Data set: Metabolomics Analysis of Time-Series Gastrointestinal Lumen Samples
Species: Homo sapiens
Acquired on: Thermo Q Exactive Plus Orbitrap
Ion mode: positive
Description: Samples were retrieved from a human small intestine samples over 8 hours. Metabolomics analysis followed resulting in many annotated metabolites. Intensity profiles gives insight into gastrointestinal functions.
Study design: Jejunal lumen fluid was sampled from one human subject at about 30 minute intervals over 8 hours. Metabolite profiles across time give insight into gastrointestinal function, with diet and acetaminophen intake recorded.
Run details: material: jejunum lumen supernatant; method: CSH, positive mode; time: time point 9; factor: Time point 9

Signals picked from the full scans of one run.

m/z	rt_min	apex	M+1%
548.8304	12.60	1.6e5	-
369.3503	12.60	1.6e5	-
372.0479	12.60	1.6e5	-
268.2282	12.60	1.5e5	-
214.0357	12.61	6.6e5	-
237.0765	12.61	2.1e5	-
371.3648	12.61	1.4e5	-
279.2333	12.61	1.2e5	-
422.8834	12.62	2.9e5	-
214.1164	12.62	2.1e5	-
256.0473	12.62	1.5e5	-
258.1283	12.62	1.3e5	-
284.2962	12.62	1.2e5	-
215.0359	12.62	1.2e5	-
352.8990	12.62	6.1e5	-
153.1392	12.62	5.2e5	-
342.1930	12.62	1.7e5	-
155.1549	12.62	1.7e5	-
230.1025	12.62	1.6e5	-
334.2366	12.62	1.3e5	-
170.1546	12.62	1.1e5	-
558.8590	12.63	1.6e5	-
299.3069	12.63	1.1e5	-
214.0746	12.64	6.3e5	-
214.0639	12.64	2.8e5	-
214.1132	12.64	2.7e5	-
734.8255	12.64	1.5e5	-
354.8960	12.65	2.3e5	-
213.2284	12.65	2.1e5	-
215.1058	12.65	1.4e5	-
450.3428	12.65	1.3e5	-
130.1322	12.65	1.3e5	-
158.1910	12.65	2.6e5	-
131.1656	12.65	1.1e5	-
488.8743	12.66	6.8e5	-
211.1944	12.66	5.6e5	-
243.9426	12.66	1.7e5	-
449.3392	12.67	4.8e5	-
556.8622	12.67	4.4e5	-
692.8373	12.67	3.9e5	-
167.1549	12.67	2.7e5	-
318.2417	12.67	2.3e5	-
447.9056	12.67	1.4e5	-
158.0190	12.67	1.4e5	-
626.8477	12.67	1.2e5	-
131.1567	12.67	1.1e5	-
760.8257	12.68	4.0e5	-
624.8498	12.68	3.8e5	-
718.8472	12.68	1.3e5	-
830.8109	12.68	1.2e5	-
178.1346	12.69	5.7e5	-
744.8542	12.69	3.9e5	-
880.8281	12.69	3.6e5	-
828.8137	12.69	2.9e5	-
731.8465	12.69	2.6e5	-
765.8397	12.69	2.5e5	-
896.8018	12.69	2.0e5	-
791.8473	12.69	2.0e5	-
655.8734	12.69	2.0e5	-
854.8238	12.69	1.6e5	-
214.0644	12.69	1.4e5	-
812.8411	12.69	1.3e5	-
132.1388	12.69	1.1e5	-
429.2418	12.69	6.7e5	29
217.1055	12.69	5.6e5	-
173.0792	12.69	4.6e5	-
194.1294	12.69	2.3e5	-
663.8586	12.69	1.9e5	-
723.8607	12.69	1.9e5	-
247.1670	12.69	1.7e5	-
1016.8037	12.69	1.7e5	-
218.1524	12.70	2.1e5	-
220.1681	12.70	1.5e5	-
215.1058	12.70	1.2e5	-
238.0685	12.70	1.1e5	-
187.0583	12.71	5.4e5	22
556.9454	12.71	5.0e5	-
258.0987	12.71	4.4e5	-
624.9328	12.71	3.1e5	-
692.9206	12.71	2.6e5	-
740.8433	12.71	2.3e5	-
896.8835	12.71	1.8e5	-
808.8327	12.71	1.8e5	-
876.8184	12.71	1.6e5	-
160.1815	12.71	1.5e5	-
242.0855	12.71	1.3e5	-
284.9945	12.72	5.9e5	-
488.9576	12.72	5.8e5	-
198.9575	12.72	5.8e5	-
128.9540	12.72	5.7e5	-
264.9296	12.72	4.9e5	-
420.9700	12.72	4.8e5	-
468.8926	12.72	3.2e5	-
536.8800	12.72	2.4e5	-
666.9209	12.72	1.9e5	-
172.2067	12.72	4.3e5	-
400.9048	12.72	3.4e5	-
252.0468	12.72	3.0e5	-
332.9172	12.72	2.5e5	-
604.8676	12.72	1.9e5	-
578.8686	12.72	1.1e5	-
274.2752	12.73	1.4e5	-
472.9040	12.74	6.7e5	-
676.8672	12.74	4.1e5	-
744.8557	12.74	4.1e5	-
488.8745	12.74	2.4e5	-
258.1509	12.74	2.1e5	-
786.8420	12.74	2.1e5	-
828.8174	12.74	1.4e5	-
990.8028	12.74	1.2e5	-
530.8628	12.74	1.1e5	-
854.8312	12.75	2.2e5	-
692.8389	12.75	2.1e5	-
186.2225	12.75	1.8e5	-
670.8500	12.75	1.4e5	62
196.1804	12.75	1.7e5	-
896.8133	12.75	1.1e5	-
712.8382	12.75	1.1e5	-
602.8625	12.76	1.8e5	-
260.1523	12.76	1.1e5	-
420.8868	12.77	2.2e5	-
214.0680	12.78	1.9e5	-
352.8992	12.78	1.8e5	-
598.8504	12.78	1.7e5	-
164.9213	12.78	1.1e5	-
156.0428	12.79	1.1e5	-
214.1510	12.82	3.1e5	-
214.0365	12.84	4.2e5	-
534.8748	12.85	2.2e5	-
214.0301	12.86	3.8e5	-
214.1130	12.90	1.5e5	-
125.9868	12.93	2.9e5	-
135.1021	12.97	5.7e5	-
